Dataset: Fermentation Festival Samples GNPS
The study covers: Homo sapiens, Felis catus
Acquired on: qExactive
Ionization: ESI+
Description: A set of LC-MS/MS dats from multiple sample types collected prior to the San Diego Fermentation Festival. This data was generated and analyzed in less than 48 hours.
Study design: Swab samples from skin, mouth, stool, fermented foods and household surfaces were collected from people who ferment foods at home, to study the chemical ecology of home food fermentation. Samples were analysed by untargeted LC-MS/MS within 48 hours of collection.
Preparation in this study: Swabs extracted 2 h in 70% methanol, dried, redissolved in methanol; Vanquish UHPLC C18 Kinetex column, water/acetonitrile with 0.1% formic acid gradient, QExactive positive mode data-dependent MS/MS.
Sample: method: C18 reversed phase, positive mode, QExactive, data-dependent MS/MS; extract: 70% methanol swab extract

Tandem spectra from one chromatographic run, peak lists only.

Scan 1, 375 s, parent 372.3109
[263.237,100%]
[245.226,98%]
[109.101,90%]
[123.117,68%]
[337.273,59%]
[161.132,59%]
[133.101,55%]
[121.101,52%]
[175.148,47%]
[163.148,46%]
[107.086,40%]
[135.117,37%]
[147.117,37%]
[149.132,31%]

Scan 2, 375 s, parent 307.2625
[109.101,100%]
[123.117,59%]
[121.101,22%]
[243.210,21%]
[261.221,21%]
[137.132,20%]
[135.117,18%]
[107.086,14%]
[173.132,13%]
[147.117,13%]
[307.262,13%]
[149.132,13%]
[133.101,12%]
[161.132,12%]

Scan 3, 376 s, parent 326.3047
[309.278,100%]
[308.294,53%]
[109.101,50%]
[121.101,39%]
[135.117,33%]
[326.307,31%]
[123.117,21%]
[110.105,20%]
[107.086,19%]
[149.132,18%]
[124.120,11%]
[111.117,11%]
[247.241,10%]
[133.101,7%]

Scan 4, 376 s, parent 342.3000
[109.101,100%]
[123.117,57%]
[261.221,20%]
[121.101,19%]
[135.117,18%]
[243.210,18%]
[137.132,17%]
[173.132,16%]
[133.101,14%]
[107.086,14%]
[147.117,13%]
[161.132,12%]
[307.262,12%]
[149.132,11%]

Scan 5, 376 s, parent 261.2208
[243.210,100%]
[261.221,97%]
[121.101,33%]
[135.117,31%]
[163.148,30%]
[149.132,21%]
[161.132,20%]
[173.132,19%]
[107.086,19%]
[145.101,17%]
[147.117,17%]
[159.117,16%]
[177.164,16%]
[187.148,16%]

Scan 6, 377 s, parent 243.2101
[243.210,100%]
[173.132,23%]
[161.132,21%]
[187.148,16%]
[145.101,16%]
[131.085,15%]
[147.117,15%]
[159.117,13%]
[121.101,12%]
[133.101,10%]
[135.117,9%]
[109.101,9%]
[119.086,8%]
[201.164,7%]

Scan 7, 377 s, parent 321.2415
[107.086,100%]
[149.096,95%]
[219.174,81%]
[125.096,66%]
[275.200,60%]
[119.086,54%]
[133.101,52%]
[109.101,50%]
[105.070,46%]
[147.117,42%]
[121.101,32%]
[135.080,30%]
[317.178,28%]
[131.086,27%]

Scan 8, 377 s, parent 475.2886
[187.023,100%]
[169.013,67%]
[141.018,51%]
[159.029,50%]
[215.018,20%]
[123.008,12%]
[225.076,6%]
[243.086,4%]
[197.080,4%]
[197.008,3%]

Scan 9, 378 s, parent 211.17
[147.117,100%]
[165.127,71%]
[123.117,31%]
[105.070,27%]
[119.086,24%]
[121.101,21%]
[107.086,10%]
[137.132,7%]
[109.065,7%]
[211.169,6%]
[109.102,5%]
[149.060,4%]
[105.034,3%]
[123.081,3%]

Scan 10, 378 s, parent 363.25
[363.250,100%]
[251.047,61%]
[317.180,33%]
[149.024,32%]
[303.229,21%]
[335.189,17%]
[233.038,3%]
[326.053,3%]
[226.153,3%]
[151.075,3%]

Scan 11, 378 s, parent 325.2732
[109.101,100%]
[123.117,52%]
[121.101,24%]
[135.117,21%]
[107.086,21%]
[173.132,20%]
[133.101,18%]
[147.116,16%]
[137.132,16%]
[149.132,14%]
[161.132,14%]
[119.086,12%]
[325.270,11%]
[163.148,11%]

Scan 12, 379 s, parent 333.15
[333.150,100%]
[331.135,33%]
[137.060,26%]
[329.119,18%]
[241.051,7%]
[281.099,7%]
[283.117,5%]
[255.066,5%]
[278.096,4%]
[264.080,4%]
[275.073,4%]
[249.185,4%]
[237.057,4%]
[223.041,3%]

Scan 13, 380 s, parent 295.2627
[245.226,100%]
[109.101,60%]
[263.236,51%]
[133.101,49%]
[121.101,46%]
[147.117,44%]
[135.117,43%]
[161.132,43%]
[149.132,40%]
[123.117,37%]
[119.086,35%]
[175.148,35%]
[163.148,32%]
[107.086,30%]

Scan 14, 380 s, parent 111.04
[106.015,100%]

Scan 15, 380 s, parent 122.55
[117.242,100%]
[107.293,86%]
[100.156,82%]

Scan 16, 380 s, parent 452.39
[133.086,100%]
[239.148,31%]
[177.112,16%]
[195.122,10%]
[151.096,8%]

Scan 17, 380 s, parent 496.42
[133.086,100%]
[177.112,22%]
[283.174,11%]
[195.122,7%]
[239.148,2%]

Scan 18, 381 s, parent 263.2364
[263.237,100%]
[245.226,83%]
[109.101,47%]
[133.101,28%]
[121.101,27%]
[147.117,27%]
[123.117,26%]
[161.132,26%]
[135.117,23%]
[175.148,20%]
[149.132,19%]
[119.086,18%]
[163.148,17%]
[107.086,15%]

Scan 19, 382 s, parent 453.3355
[205.158,100%]
[453.336,85%]
[233.153,81%]
[229.158,64%]
[435.325,61%]
[247.169,20%]
[215.143,16%]
[163.112,13%]
[175.112,10%]
[187.148,7%]
[133.086,6%]
[189.164,5%]
[231.174,5%]
[243.175,5%]

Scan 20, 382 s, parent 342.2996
[109.101,100%]
[123.117,54%]
[218.190,51%]
[307.264,19%]
[261.221,17%]
[133.101,17%]
[121.102,16%]
[243.211,15%]
[147.117,15%]
[137.133,14%]
[107.086,14%]
[135.117,14%]
[173.132,14%]
[149.133,13%]

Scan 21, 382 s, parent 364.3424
[151.096,100%]
[133.086,29%]
[323.256,4%]
[107.071,3%]
[149.023,3%]
[141.163,3%]
[282.070,2%]
[148.042,2%]

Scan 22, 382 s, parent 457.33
[135.044,100%]
[109.065,43%]
[109.101,40%]
[135.117,34%]
[147.117,30%]
[153.055,29%]
[107.086,28%]
[121.101,24%]
[133.101,21%]
[149.133,20%]
[123.117,17%]
[189.164,16%]
[119.086,15%]
[105.070,15%]

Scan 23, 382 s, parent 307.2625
[109.101,100%]
[123.117,56%]
[121.101,29%]
[137.132,26%]
[135.117,22%]
[173.132,21%]
[261.221,20%]
[107.086,19%]
[243.210,19%]
[159.117,18%]
[131.086,17%]
[149.132,16%]
[145.101,14%]
[161.132,14%]

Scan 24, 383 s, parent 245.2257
[245.226,100%]
[133.101,40%]
[161.132,31%]
[175.148,24%]
[121.101,23%]
[147.117,22%]
[163.148,22%]
[119.086,20%]
[105.070,16%]
[107.086,16%]
[149.132,15%]
[109.101,14%]
[189.164,13%]
[135.117,13%]

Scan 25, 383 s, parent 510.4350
[133.086,100%]
[177.112,23%]
[283.174,14%]
[239.148,4%]
[149.060,4%]
[195.122,4%]
[447.347,2%]

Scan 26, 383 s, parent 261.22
[243.210,100%]
[261.221,94%]
[121.101,34%]
[149.023,33%]
[107.086,27%]
[135.117,27%]
[149.132,24%]
[163.148,23%]
[159.117,21%]
[131.085,18%]
[147.116,17%]
[173.132,17%]
[161.132,15%]
[133.101,14%]

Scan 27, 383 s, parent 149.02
[149.023,100%]
[105.034,70%]
[121.029,18%]
[131.049,4%]
[107.086,3%]
[121.101,3%]

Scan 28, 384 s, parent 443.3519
[443.351,100%]
[407.331,24%]
[425.342,18%]
[285.184,8%]
[109.102,7%]
[145.102,6%]
[133.101,6%]
[267.176,5%]
[389.322,5%]
[173.097,5%]
[183.118,4%]
[201.128,4%]
[105.071,4%]
[107.086,4%]

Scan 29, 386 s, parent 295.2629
[245.226,100%]
[109.101,75%]
[133.101,61%]
[161.132,54%]
[147.117,53%]
[121.101,52%]
[263.237,49%]
[119.086,46%]
[163.148,45%]
[135.117,42%]
[123.117,39%]
[149.133,38%]
[107.086,37%]
[175.148,33%]

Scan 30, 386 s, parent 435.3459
[261.221,100%]
[121.101,62%]
[109.101,36%]
[135.117,33%]
[139.112,32%]
[123.117,28%]
[417.336,26%]
[399.326,25%]
[149.133,23%]
[107.086,23%]
[173.132,23%]
[133.101,20%]
[161.132,19%]
[159.117,18%]

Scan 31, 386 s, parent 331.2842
[313.274,100%]
[109.101,99%]
[123.117,46%]
[149.096,44%]
[137.132,13%]
[271.207,11%]
[239.237,11%]
[189.127,9%]
[257.250,7%]
[121.101,7%]
[145.101,7%]
[107.085,6%]
[133.101,5%]

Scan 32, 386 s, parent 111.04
[102.957,100%]

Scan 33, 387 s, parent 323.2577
[121.101,100%]
[277.216,81%]
[139.112,58%]
[107.086,38%]
[259.205,33%]
[135.117,32%]
[133.101,32%]
[109.101,27%]
[149.132,20%]
[137.096,20%]
[119.086,19%]
[131.085,19%]
[149.096,17%]
[147.117,16%]

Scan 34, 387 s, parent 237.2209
[237.221,100%]
[219.210,96%]
[107.086,66%]
[135.117,65%]
[121.101,57%]
[149.132,46%]
[109.101,38%]
[123.117,29%]
[163.148,29%]
[137.132,23%]
[111.117,14%]
[111.080,12%]
[177.164,10%]
[125.096,9%]

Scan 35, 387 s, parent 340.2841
[277.216,100%]
[121.101,85%]
[139.112,65%]
[259.205,41%]
[135.117,28%]
[107.086,25%]
[133.101,24%]
[231.159,21%]
[109.101,20%]
[149.096,19%]
[159.117,16%]
[149.132,16%]
[119.086,14%]
[131.085,14%]

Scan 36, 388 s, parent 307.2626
[109.101,100%]
[123.117,55%]
[121.101,26%]
[135.117,24%]
[137.132,22%]
[173.132,20%]
[243.211,18%]
[107.086,17%]
[261.221,15%]
[149.132,15%]
[159.117,13%]
[163.148,13%]
[187.148,12%]
[133.101,12%]

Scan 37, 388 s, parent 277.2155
[277.216,100%]
[259.205,33%]
[121.101,30%]
[135.117,26%]
[107.086,23%]
[133.101,17%]
[109.101,15%]
[137.096,12%]
[147.117,12%]
[149.132,12%]
[119.086,11%]
[105.070,11%]
[145.101,9%]
[123.117,9%]

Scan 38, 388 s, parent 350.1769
[327.161,100%]
[309.151,90%]
[307.135,68%]
[325.145,13%]
[305.119,8%]
[151.097,4%]
[257.083,3%]
[237.057,2%]
[261.129,2%]

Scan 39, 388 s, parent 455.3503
[245.226,100%]
[455.354,60%]
[325.289,31%]
[123.117,25%]
[437.341,22%]
[121.101,22%]
[269.225,18%]
[133.101,18%]
[109.101,18%]
[135.116,16%]
[187.148,16%]
[133.086,15%]
[145.101,15%]
[191.179,14%]

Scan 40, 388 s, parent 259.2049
[259.205,100%]
[175.148,96%]
[159.117,48%]
[133.101,39%]
[119.086,38%]
[161.131,26%]
[185.132,26%]
[173.132,25%]
[145.101,24%]
[105.070,24%]
[171.117,21%]
[201.164,21%]
[121.101,18%]
[107.086,17%]

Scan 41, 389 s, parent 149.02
[149.023,100%]
[105.034,65%]
[121.029,16%]
[107.086,3%]
[131.049,3%]
[121.040,2%]
[121.101,2%]
[111.044,2%]

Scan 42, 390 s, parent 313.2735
[313.273,100%]
[109.101,28%]
[123.117,17%]
[257.246,16%]
[239.237,8%]
[103.076,6%]
[121.101,6%]
[137.132,6%]
[111.117,6%]
[125.096,2%]
[135.117,2%]
[131.107,2%]
[177.163,2%]
[165.163,2%]

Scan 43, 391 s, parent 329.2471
[329.247,100%]
[133.101,21%]
[121.101,21%]
[161.132,21%]
[147.117,19%]
[175.148,18%]
[131.086,18%]
[145.101,17%]
[119.086,17%]
[135.117,17%]
[311.236,16%]
[107.086,14%]
[109.101,14%]
[215.179,14%]

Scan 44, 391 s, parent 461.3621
[379.335,100%]
[153.091,99%]
[425.342,87%]
[239.179,69%]
[285.185,68%]
[199.148,47%]
[397.346,47%]
[197.132,44%]
[225.163,41%]
[145.101,38%]
[213.164,38%]
[443.352,37%]
[109.101,35%]
[185.133,34%]

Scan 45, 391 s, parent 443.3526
[239.179,100%]
[379.336,78%]
[199.148,70%]
[425.341,56%]
[185.133,55%]
[145.101,48%]
[183.116,47%]
[109.101,46%]
[197.132,46%]
[211.148,45%]
[213.164,44%]
[147.117,43%]
[225.163,40%]
[159.117,39%]

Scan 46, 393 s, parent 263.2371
[263.237,100%]
[245.226,64%]
[109.101,56%]
[123.117,30%]
[121.101,26%]
[161.132,22%]
[133.101,22%]
[149.132,21%]
[135.117,20%]
[147.117,19%]
[119.086,17%]
[175.148,17%]
[107.086,15%]
[137.132,15%]

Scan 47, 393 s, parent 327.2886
[109.101,100%]
[245.226,90%]
[121.101,72%]
[135.117,66%]
[133.101,64%]
[111.117,59%]
[161.132,58%]
[147.117,52%]
[123.117,51%]
[149.132,51%]
[175.148,50%]
[263.237,49%]
[107.086,46%]
[163.148,39%]

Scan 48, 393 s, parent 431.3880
[395.368,100%]
[147.117,69%]
[159.117,60%]
[161.132,45%]
[145.101,45%]
[255.209,44%]
[107.086,44%]
[109.101,43%]
[135.117,43%]
[121.101,41%]
[413.386,38%]
[241.194,37%]
[133.101,33%]
[119.086,29%]

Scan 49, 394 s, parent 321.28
[109.101,100%]
[123.117,63%]
[137.132,21%]
[121.101,21%]
[261.221,20%]
[243.210,20%]
[135.117,16%]
[173.132,14%]
[147.117,13%]
[149.132,13%]
[161.132,13%]
[107.086,13%]
[133.101,12%]
[159.117,11%]

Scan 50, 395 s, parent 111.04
[102.957,100%]

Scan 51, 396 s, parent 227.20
[163.148,100%]
[181.158,43%]
[107.086,42%]
[121.101,33%]
[111.081,17%]
[125.096,14%]
[135.117,12%]
[109.101,10%]
[123.117,10%]
[111.117,5%]
[139.111,5%]
[115.075,4%]
[101.060,4%]
[227.200,4%]

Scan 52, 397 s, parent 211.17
[147.117,100%]
[165.127,76%]
[123.117,29%]
[119.086,27%]
[105.070,25%]
[175.148,22%]
[121.101,19%]
[109.101,14%]
[107.086,14%]
[193.159,10%]
[133.101,8%]
[149.059,7%]
[151.148,6%]
[211.169,6%]

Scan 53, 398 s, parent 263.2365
[263.237,100%]
[245.226,93%]
[109.101,53%]
[123.117,32%]
[121.101,30%]
[133.101,29%]
[147.116,25%]
[161.132,23%]
[149.133,21%]
[135.117,20%]
[107.086,17%]
[163.148,17%]
[119.086,17%]
[137.132,16%]

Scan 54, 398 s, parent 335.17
[335.166,100%]
[333.151,69%]
[331.135,21%]
[255.067,10%]
[237.057,7%]
[283.115,6%]
[329.119,4%]
[243.067,4%]
[285.130,3%]
[241.051,3%]
[281.099,2%]
[215.052,2%]
[275.072,2%]
[279.107,2%]

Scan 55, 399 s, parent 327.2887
[109.101,100%]
[245.226,97%]
[133.101,70%]
[161.132,66%]
[121.101,58%]
[263.236,56%]
[147.117,53%]
[135.117,51%]
[119.086,45%]
[123.117,39%]
[149.132,38%]
[107.086,38%]
[175.148,37%]
[163.148,35%]

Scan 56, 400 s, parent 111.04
[106.015,100%]
[102.956,78%]

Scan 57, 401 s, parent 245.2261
[245.226,100%]
[161.132,35%]
[133.101,32%]
[147.117,24%]
[119.086,20%]
[175.148,19%]
[163.148,18%]
[189.164,16%]
[149.133,15%]
[121.101,15%]
[107.086,14%]
[135.117,13%]
[105.070,12%]
[109.101,9%]

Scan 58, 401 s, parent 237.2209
[219.210,100%]
[237.221,96%]
[135.117,83%]
[149.132,58%]
[109.101,56%]
[121.101,54%]
[163.148,34%]
[123.117,32%]
[107.086,28%]
[137.132,19%]
[111.117,14%]
[111.081,12%]
[125.097,10%]
[177.164,7%]

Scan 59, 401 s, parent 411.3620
[411.364,100%]
[393.353,96%]
[159.117,69%]
[157.101,56%]
[175.112,56%]
[109.102,44%]
[145.101,42%]
[161.133,34%]
[133.101,34%]
[147.116,33%]
[173.132,33%]
[253.195,33%]
[123.117,32%]
[121.101,31%]

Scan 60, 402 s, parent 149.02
[149.023,100%]
[105.034,55%]
[121.028,16%]
[131.049,4%]
[121.101,3%]
[107.086,3%]
